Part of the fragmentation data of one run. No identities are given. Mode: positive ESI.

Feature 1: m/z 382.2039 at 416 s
x = [119.0526, 155.0166, 156.0104, 162.0784, 170.0479, 179.0722, 185.0423, 185.1299, 228.0698, 252.1219, 258.9756, 260.1528, 273.1357, 281.1310, 309.1378, 339.1571, 339.2208, 341.1761, 359.1817, 360.2038, 366.2251, 374.9735];
rel_int = [14, 100, 10, 10, 11, 12, 11, 11, 35, 15, 12, 13, 10, 11, 11, 12, 12, 16, 27, 10, 12, 15];

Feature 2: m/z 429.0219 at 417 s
x = [136.0215, 167.9941, 168.9949, 169.9921, 234.0412, 262.0351, 263.0398, 264.0335];
rel_int = [3, 69, 6, 4, 10, 100, 17, 5];

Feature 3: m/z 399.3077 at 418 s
x = [115.9641, 126.9639, 166.9890, 184.1031, 215.0023, 243.1074, 259.1217, 265.9376, 313.9466, 316.9862, 319.1933, 323.2431, 331.2202, 339.2141, 341.1888, 342.1797, 355.9553, 357.0919, 382.3178, 393.9810, 394.9586, 399.3069];
rel_int = [8, 8, 5, 9, 8, 5, 7, 8, 6, 11, 8, 4, 4, 4, 7, 5, 8, 4, 6, 4, 5, 100];

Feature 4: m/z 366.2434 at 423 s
x = [140.0712, 164.1434, 167.9872, 207.0208, 256.1328, 284.3047, 303.1297, 320.1166, 324.3353, 325.2151, 335.2261, 341.1929, 343.1618, 348.1706, 364.2845, 366.2422];
rel_int = [9, 6, 11, 10, 5, 7, 4, 8, 5, 8, 7, 5, 5, 6, 7, 100];

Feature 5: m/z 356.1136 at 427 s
x = [131.0522, 133.0648, 133.0916, 137.0999, 138.1277, 147.0774, 161.0591, 163.1115, 167.9949, 175.1099, 193.0709, 194.0968, 212.1270, 241.1251, 255.1037, 267.0788, 272.0190, 300.0457, 301.0567, 322.1184, 323.2518, 356.1105];
rel_int = [15, 64, 14, 15, 17, 15, 15, 11, 33, 36, 26, 13, 14, 11, 17, 14, 17, 17, 21, 13, 20, 100];

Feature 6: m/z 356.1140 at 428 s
x = [103.0476, 113.0779, 131.0971, 133.0688, 147.0764, 149.0316, 167.9954, 168.1222, 173.0924, 175.1100, 186.0518, 189.1270, 221.0814, 228.2003, 300.0469, 303.1913, 321.1764, 322.1300, 341.2013, 354.3070, 354.3432, 356.1149];
rel_int = [15, 20, 15, 17, 14, 14, 19, 16, 11, 18, 20, 18, 16, 15, 13, 13, 15, 15, 13, 13, 12, 100];

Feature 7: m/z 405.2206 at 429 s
x = [103.0497, 105.0714, 105.0968, 106.0770, 158.0781, 221.1002, 233.0990, 249.1277, 249.2001, 250.1154, 250.1345, 255.2277, 269.9846, 279.0354, 294.1354, 307.2000, 319.2166, 327.1745, 328.1780, 344.1859, 401.3907, 405.2206];
rel_int = [10, 100, 13, 14, 13, 21, 9, 80, 9, 22, 17, 13, 9, 10, 11, 10, 10, 96, 24, 10, 10, 11];

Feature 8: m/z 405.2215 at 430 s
x = [105.0711, 107.0747, 135.0603, 154.9946, 167.9934, 168.9999, 209.0964, 210.0995, 221.1007, 222.0960, 236.1956, 237.2362, 249.1294, 250.1309, 251.1273, 255.2365, 293.1478, 318.7068, 321.2716, 327.1721, 328.1789, 329.1847];
rel_int = [64, 7, 7, 9, 10, 8, 8, 6, 12, 8, 6, 7, 64, 19, 11, 6, 6, 7, 6, 100, 20, 7];

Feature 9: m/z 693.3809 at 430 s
x = [111.0799, 133.0890, 177.1132, 184.0746, 220.1419, 222.0038, 235.2374, 243.0962, 289.1585, 296.2147, 311.3040, 312.2959, 334.2791, 345.1338, 347.1709, 413.2534, 497.9655, 580.3140, 583.3728, 586.4482, 597.4917, 693.3892];
rel_int = [5, 5, 4, 6, 5, 4, 5, 5, 5, 5, 19, 7, 5, 5, 5, 4, 5, 4, 5, 5, 8, 100];

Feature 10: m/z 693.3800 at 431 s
x = [133.0897, 168.1142, 177.1151, 197.0851, 218.1918, 233.1036, 243.1147, 256.8611, 285.2478, 311.2946, 329.1933, 347.1590, 361.1972, 375.2230, 375.6950, 516.2938, 581.3459, 595.3302, 600.1119, 651.4545, 690.4103, 693.3824];
rel_int = [14, 18, 18, 14, 18, 19, 16, 17, 15, 42, 16, 14, 15, 32, 16, 18, 15, 16, 16, 14, 18, 100];

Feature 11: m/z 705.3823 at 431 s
x = [95.0882, 97.0994, 133.0820, 175.0734, 184.0776, 210.1328, 261.1413, 265.1642, 307.1601, 311.2943, 314.2983, 377.2088, 394.0247, 408.1074, 433.2525, 499.3091, 510.7403, 563.4927, 588.3164, 674.3540, 694.2271, 705.3835];
rel_int = [25, 19, 16, 24, 20, 26, 23, 16, 19, 37, 16, 18, 19, 15, 16, 21, 16, 16, 16, 20, 18, 100];

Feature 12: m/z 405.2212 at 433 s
x = [105.0677, 106.0617, 118.0671, 157.0956, 169.0999, 175.9978, 189.0838, 206.1044, 229.0125, 249.1260, 250.1359, 251.1261, 294.1395, 323.2230, 327.1752, 328.1718, 329.1815, 395.2119, 405.2190];
rel_int = [76, 12, 7, 12, 7, 7, 7, 8, 5, 87, 8, 17, 8, 6, 100, 19, 10, 6, 18];

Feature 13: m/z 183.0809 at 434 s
x = [132.9692, 141.0660, 152.0642, 153.0730, 154.0755, 157.0696, 164.1038, 165.0713, 166.0726, 168.0582, 181.0622];
rel_int = [17, 8, 11, 18, 41, 13, 8, 100, 10, 16, 30];

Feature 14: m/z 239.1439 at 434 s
x = [126.9698, 135.0839, 137.0679, 141.0677, 153.0756, 155.0831, 162.0962, 165.0440, 165.0696, 166.9007, 178.1270, 181.0625, 182.0750, 183.0822, 184.0838, 184.9149, 191.0639, 193.0726, 193.1059, 194.0841];
rel_int = [13, 9, 10, 24, 11, 35, 7, 11, 67, 6, 11, 17, 8, 100, 31, 5, 6, 15, 13, 18];

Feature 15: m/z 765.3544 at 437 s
x = [184.0749, 487.6557, 640.4053, 707.3981, 708.4093, 709.4161, 762.3635, 763.3422, 765.3635];
rel_int = [11, 2, 2, 100, 35, 4, 4, 3, 3];

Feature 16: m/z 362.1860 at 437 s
x = [163.0657, 189.1764, 226.2231, 239.1164, 239.1513, 248.1079, 257.1186, 257.2194, 262.7691, 270.0509, 279.2148, 288.1111, 289.1540, 314.8334, 319.1467, 360.3600, 362.1850];
rel_int = [13, 10, 17, 14, 22, 13, 11, 9, 9, 10, 11, 9, 10, 8, 13, 16, 100];

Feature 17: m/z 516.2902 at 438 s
x = [105.0323, 105.0649, 132.0441, 133.0449, 147.0796, 174.1389, 199.1186, 225.1266, 278.1137, 329.1345, 330.1555, 356.1449, 356.1680, 392.2225, 399.1352, 400.2107, 428.2024, 434.2084, 434.3300, 435.1570, 435.2154, 516.2878];
rel_int = [7, 5, 13, 5, 12, 7, 6, 11, 8, 15, 9, 6, 8, 7, 6, 5, 6, 100, 6, 5, 26, 28];

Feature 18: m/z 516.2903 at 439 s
x = [103.0557, 105.0335, 105.0703, 106.0446, 132.0431, 143.0724, 147.0799, 148.0860, 181.1260, 191.1397, 217.0834, 225.1255, 329.1431, 329.1666, 330.1485, 406.2123, 434.2144, 434.2652, 435.2119, 436.2206, 513.3820, 516.2911];
rel_int = [8, 13, 13, 5, 7, 5, 12, 7, 4, 7, 5, 9, 10, 8, 18, 8, 100, 7, 44, 10, 5, 69];

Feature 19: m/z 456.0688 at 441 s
x = [137.0564, 148.0240, 154.0691, 162.0399, 167.9924, 179.9768, 179.9933, 181.0012, 182.0164, 191.9933, 193.0018, 207.0051, 208.0065, 208.9994, 213.0514, 228.0789, 255.0965, 272.0621, 289.0832, 290.0912, 291.0767, 312.9884];
rel_int = [9, 10, 21, 7, 9, 9, 13, 17, 23, 22, 7, 100, 19, 7, 7, 13, 20, 13, 87, 31, 10, 16];

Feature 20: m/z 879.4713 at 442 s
x = [123.0429, 132.0426, 181.0963, 263.2358, 286.9842, 311.1581, 327.0893, 442.2191, 451.2267, 487.8221, 502.3381, 547.2694, 644.3089, 650.7963, 677.3012, 707.3879, 714.5146, 808.5771, 809.7228, 876.5797, 877.5771, 879.4752];
rel_int = [1, 1, 1, 1, 1, 1, 1, 1, 1, 1, 1, 1, 1, 1, 1, 1, 1, 1, 1, 2, 2, 100];

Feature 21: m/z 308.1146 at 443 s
x = [135.0169, 136.1134, 141.0366, 166.9913, 167.9935, 168.9929, 169.9884, 177.1655, 200.1550, 202.0729, 206.0093, 218.8665, 224.2049, 226.2184, 237.1002, 259.2538, 305.1612, 306.2462, 308.1130];
rel_int = [6, 9, 6, 21, 100, 14, 9, 6, 9, 9, 5, 5, 4, 7, 7, 6, 4, 7, 65];

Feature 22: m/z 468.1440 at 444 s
x = [102.0915, 105.0707, 106.0742, 123.1190, 167.9925, 209.0986, 223.1195, 224.1181, 260.0193, 286.0405, 287.1468, 311.2973, 312.2921, 364.0815, 365.0896, 366.0792, 368.3527, 369.3610, 390.1003, 391.1029, 397.2238, 468.1452];
rel_int = [7, 100, 13, 6, 5, 12, 6, 5, 14, 7, 13, 25, 7, 76, 13, 5, 20, 7, 9, 5, 4, 64];

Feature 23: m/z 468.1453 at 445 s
x = [103.0526, 105.0698, 105.0978, 106.0727, 209.0914, 223.1120, 260.0273, 286.0374, 287.1432, 311.2967, 312.0510, 312.2980, 364.0800, 365.0864, 366.0745, 368.3535, 369.3600, 390.0979, 392.1127, 394.3659, 397.2289, 468.1456];
rel_int = [4, 84, 3, 9, 5, 6, 7, 4, 15, 20, 7, 9, 70, 24, 5, 25, 11, 3, 4, 4, 4, 100];

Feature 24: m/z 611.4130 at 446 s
x = [120.0653, 168.9716, 177.0886, 207.9829, 219.0857, 223.1057, 244.1282, 269.2276, 283.2630, 320.1381, 332.3833, 353.2316, 364.2412, 368.3841, 376.3014, 379.2546, 381.1765, 419.2234, 513.3640, 552.3983, 555.3333, 611.4119];
rel_int = [3, 2, 2, 4, 3, 4, 3, 4, 6, 3, 3, 4, 3, 3, 2, 4, 3, 2, 3, 2, 2, 100];

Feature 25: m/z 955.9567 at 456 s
x = [321.2372, 581.2464, 582.2476, 583.2402, 637.3040, 638.3091, 639.3083, 659.2839, 660.2966, 952.5877];
rel_int = [3, 37, 5, 2, 100, 36, 6, 4, 3, 2];

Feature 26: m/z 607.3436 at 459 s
x = [150.0507, 211.1467, 227.0928, 235.1308, 237.2385, 242.1002, 243.0182, 263.1558, 283.2645, 326.1782, 333.0191, 353.1967, 355.1721, 379.1673, 381.9761, 435.2010, 531.4124, 567.4664, 604.5647, 605.4357, 605.5800, 607.3466];
rel_int = [2, 3, 2, 2, 2, 2, 1, 2, 2, 2, 2, 2, 2, 12, 2, 8, 2, 2, 2, 3, 3, 100];

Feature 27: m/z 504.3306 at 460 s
x = [119.0847, 150.0883, 172.1098, 186.0954, 190.1217, 208.1315, 236.1283, 237.1356, 254.1398, 260.1321, 305.1675, 306.1598, 332.1865, 388.2488, 392.1991, 393.2031, 443.2866, 444.3118, 445.3062, 446.3157, 501.3287, 504.3259];
rel_int = [8, 10, 8, 7, 31, 13, 51, 11, 22, 9, 12, 8, 27, 16, 22, 9, 13, 64, 8, 8, 8, 100];

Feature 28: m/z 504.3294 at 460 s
x = [107.0514, 140.0685, 162.1351, 165.1265, 190.1195, 191.1305, 208.1337, 232.0265, 234.1148, 236.1271, 252.1343, 254.1395, 271.1371, 272.1470, 303.1584, 332.1809, 385.1787, 392.1995, 444.3051, 445.3094, 501.3089, 504.3309];
rel_int = [11, 9, 14, 10, 27, 13, 17, 9, 11, 55, 8, 17, 8, 10, 9, 22, 8, 13, 24, 9, 8, 100];

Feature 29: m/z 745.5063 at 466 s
x = [111.0782, 138.0329, 145.0688, 184.0710, 195.0055, 212.0285, 267.2635, 310.2788, 349.1766, 357.2491, 436.1767, 438.1981, 489.3157, 578.1625, 603.4732, 603.5360, 604.5344, 691.3113, 726.2321, 726.5034, 743.4751, 745.5059];
rel_int = [2, 2, 2, 5, 4, 2, 2, 2, 2, 1, 4, 1, 2, 2, 2, 5, 3, 2, 1, 2, 2, 100];

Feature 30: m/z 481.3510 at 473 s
x = [97.1016, 111.0431, 123.1188, 147.0706, 166.0509, 182.1083, 191.1411, 199.0974, 207.0778, 216.0927, 227.2389, 237.1124, 253.1050, 267.0006, 273.9511, 318.1216, 367.1618, 401.1527, 416.2166, 479.2758, 479.7749, 481.3545];
rel_int = [5, 4, 5, 4, 5, 4, 6, 5, 4, 3, 6, 6, 4, 3, 4, 3, 4, 3, 4, 4, 3, 100];

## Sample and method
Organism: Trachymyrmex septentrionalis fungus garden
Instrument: maXis
Preparation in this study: Fungus garden extracted with DCM:MeOH 2:1; UPLC on Kinetex 1.7 um C18 column (50x2.1 mm) with maXis Q-TOF (Bruker) ESI MS/MS.
Method: C18 UHPLC, maXis Q-TOF ESI
Material: fungus garden
Extract: DCM:MeOH 2:1
Study: 20180213 NSF FGA metadata MassIVE
